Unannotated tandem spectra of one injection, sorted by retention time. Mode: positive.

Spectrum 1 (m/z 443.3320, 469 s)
| mz | Intensity |
| ----- | ----- |
| 443.333 | 100.00 |
| 400.224 | 10.08 |
| 367.179 | 11.32 |
| 341.185 | 10.70 |
| 333.039 | 11.93 |
| 321.242 | 12.14 |
| 291.137 | 11.52 |
| 252.117 | 11.11 |
| 241.011 | 15.43 |
| 196.027 | 11.52 |
| 155.061 | 10.29 |
| 143.085 | 10.49 |
| 130.996 | 12.35 |
| 130.090 | 15.64 |

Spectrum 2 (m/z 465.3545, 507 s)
| mz | Intensity |
| ----- | ----- |
| 465.353 | 100.00 |
| 439.852 | 9.08 |
| 353.246 | 9.42 |
| 353.218 | 9.95 |
| 296.990 | 9.95 |
| 262.101 | 10.30 |
| 243.844 | 8.90 |
| 243.013 | 10.47 |
| 191.071 | 11.69 |
| 176.068 | 9.42 |
| 145.047 | 8.55 |
| 140.901 | 10.82 |
| 138.072 | 10.30 |
| 100.973 | 10.12 |

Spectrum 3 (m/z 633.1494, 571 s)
| mz | Intensity |
| ----- | ----- |
| 633.147 | 100.00 |
| 631.410 | 12.62 |
| 397.181 | 12.43 |
| 357.069 | 37.11 |
| 356.075 | 12.05 |
| 355.063 | 15.44 |
| 285.057 | 11.68 |
| 283.017 | 11.68 |
| 225.059 | 20.34 |
| 223.991 | 12.05 |
| 223.091 | 14.12 |
| 191.905 | 11.87 |
| 184.884 | 14.69 |
| 175.131 | 12.99 |

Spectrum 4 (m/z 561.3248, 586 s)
| mz | Intensity |
| ----- | ----- |
| 561.326 | 100.00 |
| 559.560 | 26.12 |
| 559.509 | 90.19 |
| 559.386 | 44.73 |
| 456.909 | 16.08 |
| 399.335 | 12.82 |
| 324.801 | 16.08 |
| 282.283 | 15.33 |
| 260.992 | 16.33 |
| 255.281 | 12.56 |
| 254.158 | 12.82 |
| 236.952 | 14.32 |
| 162.050 | 13.06 |
| 156.147 | 13.56 |

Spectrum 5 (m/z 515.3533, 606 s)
| mz | Intensity |
| ----- | ----- |
| 515.353 | 41.65 |
| 513.409 | 100.00 |
| 510.674 | 19.76 |
| 471.286 | 26.83 |
| 283.262 | 20.00 |
| 274.295 | 16.00 |
| 260.134 | 15.53 |
| 257.267 | 32.01 |
| 256.262 | 59.08 |
| 228.227 | 14.82 |
| 203.033 | 18.35 |
| 176.069 | 14.36 |
| 171.080 | 20.47 |
| 112.153 | 14.12 |

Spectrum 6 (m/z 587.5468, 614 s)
| mz | Intensity |
| ----- | ----- |
| 587.549 | 100.00 |
| 585.404 | 6.99 |
| 541.333 | 9.97 |
| 500.759 | 7.25 |
| 485.305 | 6.74 |
| 458.354 | 8.68 |
| 352.786 | 6.60 |
| 294.204 | 6.87 |
| 249.099 | 8.03 |
| 240.916 | 7.12 |
| 153.102 | 8.68 |
| 148.924 | 6.99 |
| 140.079 | 6.60 |
| 107.966 | 10.24 |

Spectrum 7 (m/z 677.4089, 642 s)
| mz | Intensity |
| ----- | ----- |
| 677.404 | 100.00 |
| 675.432 | 21.34 |
| 608.403 | 16.46 |
| 557.122 | 14.65 |
| 464.037 | 14.39 |
| 408.857 | 19.53 |
| 367.286 | 16.71 |
| 286.983 | 15.43 |
| 258.170 | 16.71 |
| 226.115 | 15.94 |
| 185.155 | 13.88 |
| 176.065 | 22.11 |
| 135.004 | 15.69 |
| 114.069 | 15.94 |

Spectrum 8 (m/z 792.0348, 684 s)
| mz | Intensity |
| ----- | ----- |
| 789.583 | 75.00 |
| 664.478 | 83.77 |
| 643.422 | 88.77 |
| 535.788 | 77.50 |
| 533.274 | 71.27 |
| 475.884 | 81.31 |
| 304.010 | 75.00 |
| 274.210 | 73.77 |
| 258.163 | 100.00 |
| 236.157 | 81.31 |
| 235.156 | 92.54 |
| 206.133 | 82.54 |
| 157.119 | 75.00 |
| 132.990 | 85.00 |

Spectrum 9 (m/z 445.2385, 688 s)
| mz | Intensity |
| ----- | ----- |
| 445.238 | 100.00 |
| 443.296 | 13.81 |
| 400.226 | 21.09 |
| 399.233 | 49.73 |
| 252.771 | 12.50 |
| 201.108 | 15.37 |
| 184.885 | 14.59 |
| 176.065 | 30.98 |
| 175.041 | 17.19 |
| 163.076 | 16.15 |
| 162.992 | 12.50 |
| 162.044 | 16.41 |
| 140.038 | 12.76 |
| 135.017 | 16.93 |

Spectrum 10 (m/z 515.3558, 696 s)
| mz | Intensity |
| ----- | ----- |
| 515.357 | 100.00 |
| 494.799 | 14.51 |
| 487.354 | 13.37 |
| 470.319 | 12.90 |
| 283.257 | 20.51 |
| 257.269 | 26.73 |
| 256.266 | 12.67 |
| 247.171 | 13.37 |
| 228.221 | 14.28 |
| 177.155 | 12.90 |
| 177.070 | 12.90 |
| 175.033 | 23.27 |
| 90.976 | 14.28 |
| 88.075 | 13.83 |

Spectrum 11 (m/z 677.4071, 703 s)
| mz | Intensity |
| ----- | ----- |
| 677.398 | 100.00 |
| 653.081 | 19.03 |
| 642.834 | 17.61 |
| 412.816 | 18.18 |
| 383.191 | 19.60 |
| 316.756 | 17.90 |
| 314.866 | 18.18 |
| 302.942 | 16.76 |
| 301.269 | 18.75 |
| 300.990 | 20.74 |
| 270.972 | 18.75 |
| 226.944 | 40.33 |
| 184.886 | 19.03 |
| 176.066 | 36.08 |

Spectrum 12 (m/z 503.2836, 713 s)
| mz | Intensity |
| ----- | ----- |
| 503.283 | 100.00 |
| 501.377 | 13.79 |
| 482.491 | 15.64 |
| 459.297 | 14.94 |
| 458.336 | 17.93 |
| 458.280 | 37.48 |
| 457.280 | 31.49 |
| 438.180 | 13.79 |
| 303.117 | 14.71 |
| 184.982 | 14.71 |
| 176.065 | 33.57 |
| 175.036 | 15.86 |
| 172.037 | 17.47 |
| 162.050 | 15.41 |

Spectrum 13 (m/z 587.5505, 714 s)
| mz | Intensity |
| ----- | ----- |
| 587.549 | 100.00 |
| 581.101 | 7.88 |
| 459.343 | 6.95 |
| 391.847 | 7.30 |
| 311.298 | 8.46 |
| 273.007 | 7.18 |
| 242.995 | 8.11 |
| 210.030 | 8.11 |
| 176.066 | 14.60 |
| 135.003 | 10.89 |
| 131.074 | 6.60 |
| 125.101 | 7.53 |
| 121.063 | 6.49 |
| 115.075 | 6.84 |

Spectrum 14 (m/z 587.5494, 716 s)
| mz | Intensity |
| ----- | ----- |
| 587.547 | 100.00 |
| 543.409 | 11.32 |
| 459.362 | 13.21 |
| 342.907 | 12.35 |
| 315.016 | 10.12 |
| 275.037 | 9.61 |
| 273.109 | 11.15 |
| 254.986 | 9.78 |
| 226.952 | 9.61 |
| 176.065 | 12.35 |
| 135.005 | 12.01 |
| 132.990 | 12.01 |
| 131.974 | 12.87 |
| 90.978 | 10.29 |

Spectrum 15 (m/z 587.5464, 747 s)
| mz | Intensity |
| ----- | ----- |
| 587.547 | 100.00 |
| 585.522 | 29.22 |
| 584.749 | 13.85 |
| 459.328 | 16.24 |
| 448.987 | 17.97 |
| 324.893 | 17.53 |
| 288.993 | 13.42 |
| 184.881 | 12.34 |
| 176.062 | 13.21 |
| 175.038 | 19.26 |
| 135.001 | 12.34 |
| 132.985 | 18.40 |
| 90.974 | 14.28 |
| 87.042 | 13.21 |

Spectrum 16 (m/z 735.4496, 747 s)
| mz | Intensity |
| ----- | ----- |
| 735.445 | 100.00 |
| 539.797 | 12.50 |
| 476.820 | 12.31 |
| 465.008 | 12.31 |
| 451.134 | 12.88 |
| 358.974 | 11.36 |
| 335.149 | 11.55 |
| 324.889 | 11.36 |
| 233.166 | 12.12 |
| 226.964 | 11.93 |
| 195.004 | 11.93 |
| 175.129 | 14.59 |
| 158.964 | 17.61 |
| 88.045 | 12.31 |

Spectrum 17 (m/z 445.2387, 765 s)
| mz | Intensity |
| ----- | ----- |
| 445.234 | 100.00 |
| 443.411 | 16.08 |
| 400.243 | 18.42 |
| 399.227 | 57.62 |
| 393.341 | 18.71 |
| 253.008 | 23.10 |
| 215.075 | 17.83 |
| 205.106 | 21.64 |
| 183.061 | 18.42 |
| 176.063 | 39.18 |
| 175.032 | 23.68 |
| 162.038 | 18.71 |
| 110.028 | 16.37 |
| 107.966 | 15.78 |

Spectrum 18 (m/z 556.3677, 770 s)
| mz | Intensity |
| ----- | ----- |
| 554.427 | 22.45 |
| 553.353 | 31.64 |
| 419.127 | 23.80 |
| 354.888 | 24.15 |
| 265.925 | 22.11 |
| 226.947 | 56.45 |
| 216.923 | 100.00 |
| 185.978 | 20.75 |
| 184.974 | 23.13 |
| 158.961 | 35.72 |
| 135.007 | 38.09 |
| 128.954 | 21.42 |
| 87.042 | 43.87 |
| 82.943 | 22.11 |

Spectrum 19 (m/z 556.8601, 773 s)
| mz | Intensity |
| ----- | ----- |
| 554.421 | 62.06 |
| 553.844 | 52.59 |
| 553.283 | 53.47 |
| 497.293 | 54.30 |
| 495.548 | 52.59 |
| 362.923 | 68.95 |
| 346.972 | 56.88 |
| 279.188 | 58.64 |
| 226.949 | 69.82 |
| 216.920 | 95.70 |
| 178.983 | 61.23 |
| 135.003 | 100.00 |
| 114.143 | 56.05 |
| 87.046 | 50.88 |

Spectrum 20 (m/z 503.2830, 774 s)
| mz | Intensity |
| ----- | ----- |
| 503.282 | 100.00 |
| 475.277 | 14.17 |
| 457.277 | 15.42 |
| 437.193 | 14.38 |
| 371.160 | 12.50 |
| 369.221 | 13.12 |
| 334.899 | 12.50 |
| 256.916 | 12.71 |
| 254.878 | 12.29 |
| 184.887 | 12.08 |
| 176.062 | 19.37 |
| 162.995 | 14.38 |
| 144.146 | 13.75 |
| 120.000 | 12.29 |

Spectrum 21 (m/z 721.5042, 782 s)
| mz | Intensity |
| ----- | ----- |
| 721.501 | 11.46 |
| 685.436 | 100.00 |
| 684.176 | 11.30 |
| 608.995 | 10.51 |
| 607.395 | 14.17 |
| 392.894 | 10.99 |
| 315.051 | 10.51 |
| 312.041 | 13.22 |
| 298.029 | 10.83 |
| 245.090 | 10.35 |
| 226.947 | 23.73 |
| 176.060 | 20.07 |
| 162.057 | 10.03 |
| 116.084 | 10.67 |

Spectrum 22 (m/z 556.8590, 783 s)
| mz | Intensity |
| ----- | ----- |
| 554.291 | 52.05 |
| 516.961 | 41.09 |
| 490.276 | 41.09 |
| 421.993 | 49.32 |
| 362.918 | 41.77 |
| 355.042 | 59.57 |
| 304.971 | 50.00 |
| 298.030 | 42.46 |
| 270.982 | 41.09 |
| 226.952 | 89.75 |
| 216.921 | 100.00 |
| 160.036 | 43.14 |
| 158.962 | 52.05 |
| 133.089 | 41.77 |

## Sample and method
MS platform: maXis
Run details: run type: blank
Data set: CF Strains Todd Hewitt Agar
MassIVE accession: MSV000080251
